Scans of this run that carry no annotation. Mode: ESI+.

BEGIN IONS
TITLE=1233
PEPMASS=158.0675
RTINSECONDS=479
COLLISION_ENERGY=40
58.066 63
60.057 100
65.014 28
109.064 27
111.059 43
140.044 44
END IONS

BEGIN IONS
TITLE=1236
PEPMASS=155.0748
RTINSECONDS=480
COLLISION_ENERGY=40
59.054 100
59.060 58
60.057 37
62.015 37
63.018 73
106.062 24
108.060 81
108.067 43
137.045 78
138.049 35
END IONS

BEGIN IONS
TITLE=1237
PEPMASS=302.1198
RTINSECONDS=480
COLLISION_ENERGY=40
87.888 24
111.146 23
143.032 34
182.079 100
183.013 31
302.120 64
END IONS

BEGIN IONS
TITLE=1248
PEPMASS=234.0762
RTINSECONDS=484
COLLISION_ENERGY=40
57.311 18
61.581 23
62.658 24
63.486 21
69.176 18
78.268 19
90.850 20
91.554 19
112.074 31
144.993 78
220.289 46
220.314 66
234.076 100
END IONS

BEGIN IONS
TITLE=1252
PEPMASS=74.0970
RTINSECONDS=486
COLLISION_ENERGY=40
50.637 2
54.950 2
68.758 3
74.097 100
END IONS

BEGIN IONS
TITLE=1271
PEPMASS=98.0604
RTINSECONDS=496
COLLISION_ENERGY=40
51.663 22
58.945 23
62.795 25
69.840 29
70.066 100
98.060 44
END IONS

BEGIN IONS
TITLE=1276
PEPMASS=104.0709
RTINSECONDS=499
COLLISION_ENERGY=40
57.027 92
74.311 90
90.753 100
100.030 90
END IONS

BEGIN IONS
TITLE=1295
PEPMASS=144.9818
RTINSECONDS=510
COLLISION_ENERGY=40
62.930 71
69.054 18
71.069 24
99.064 60
121.966 100
END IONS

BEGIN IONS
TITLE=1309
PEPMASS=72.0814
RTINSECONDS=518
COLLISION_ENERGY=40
55.055 100
56.050 5
57.058 31
72.081 62
END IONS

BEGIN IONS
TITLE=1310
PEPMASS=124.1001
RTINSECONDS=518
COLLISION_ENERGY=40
59.068 24
77.092 100
END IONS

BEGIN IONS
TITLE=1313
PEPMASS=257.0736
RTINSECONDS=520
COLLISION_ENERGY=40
110.071 15
181.941 4
186.937 5
218.166 21
239.114 6
257.074 100
END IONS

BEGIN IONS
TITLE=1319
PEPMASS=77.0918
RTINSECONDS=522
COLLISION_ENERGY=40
59.068 100
61.065 21
77.092 48
END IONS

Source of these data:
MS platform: Thermo Q Exactive Orbitrap
Study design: Cell culture medium (DMEM with 10% fetal bovine serum) was treated with or without hydrogen peroxide to find catabolic products of tryptophan. The metabolomes of treated and untreated medium were compared by untargeted LC-MS.
This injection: material: DMEM with 10% fetal bovine serum; run type: medium control; chromatography: HILIC; SeQuant ZIC-pHILIC 5um polymer, 150x2.1mm; group: DON
Title: Identifying a tryptophan derivative in hydrogen peroxide-treated cell culture medium
